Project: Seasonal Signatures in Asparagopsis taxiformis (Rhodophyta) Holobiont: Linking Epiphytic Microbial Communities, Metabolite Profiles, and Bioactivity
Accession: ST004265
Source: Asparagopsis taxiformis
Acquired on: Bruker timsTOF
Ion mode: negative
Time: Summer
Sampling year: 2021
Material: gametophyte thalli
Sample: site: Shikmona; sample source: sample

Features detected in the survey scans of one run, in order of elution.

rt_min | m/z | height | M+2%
6.95 | 523.097 | 2.5e3 | -
6.95 | 563.090 | 2.5e3 | -
6.95 | 629.062 | 1.5e3 | -
6.99 | 351.221 | 3.2e3 | -
6.99 | 319.228 | 1.9e3 | -
7.01 | 274.181 | 2.8e3 | -
7.01 | 298.246 | 1.5e3 | -
7.04 | 317.212 | 1.8e3 | -
7.06 | 639.240 | 3.9e3 | -
7.06 | 705.212 | 1.8e3 | -
7.08 | 392.247 | 2.9e3 | -
7.10 | 705.293 | 3.0e3 | -
7.13 | 591.338 | 3.2e3 | -
7.13 | 617.276 | 2.5e3 | -
7.13 | 271.227 | 2.3e3 | -
7.15 | 170.845 | 1.2e3 | -
7.17 | 586.278 | 3.9e3 | -
7.17 | 618.489 | 3.6e3 | -
7.17 | 620.487 | 3.3e3 | -
7.17 | 511.291 | 3.0e3 | -
7.17 | 380.745 | 2.7e3 | -
7.17 | 616.491 | 2.7e3 | -
7.17 | 547.312 | 2.6e3 | -
7.17 | 571.312 | 2.3e3 | -
7.17 | 610.278 | 1.6e3 | -
7.19 | 487.291 | 3.9e3 | -
7.19 | 447.179 | 3.2e3 | -
7.19 | 383.142 | 3.2e3 | -
7.19 | 407.187 | 3.1e3 | -
7.19 | 409.166 | 2.1e3 | -
7.19 | 537.112 | 2.0e3 | -
7.19 | 489.107 | 1.2e3 | -
7.21 | 577.105 | 2.2e3 | -
7.21 | 359.262 | 1.5e3 | -
7.23 | 459.275 | 3.5e3 | -
7.23 | 343.191 | 3.1e3 | -
7.25 | 501.322 | 2.9e3 | -
7.25 | 335.222 | 2.5e3 | -
7.25 | 581.300 | 2.3e3 | -
7.27 | 441.253 | 2.6e3 | -
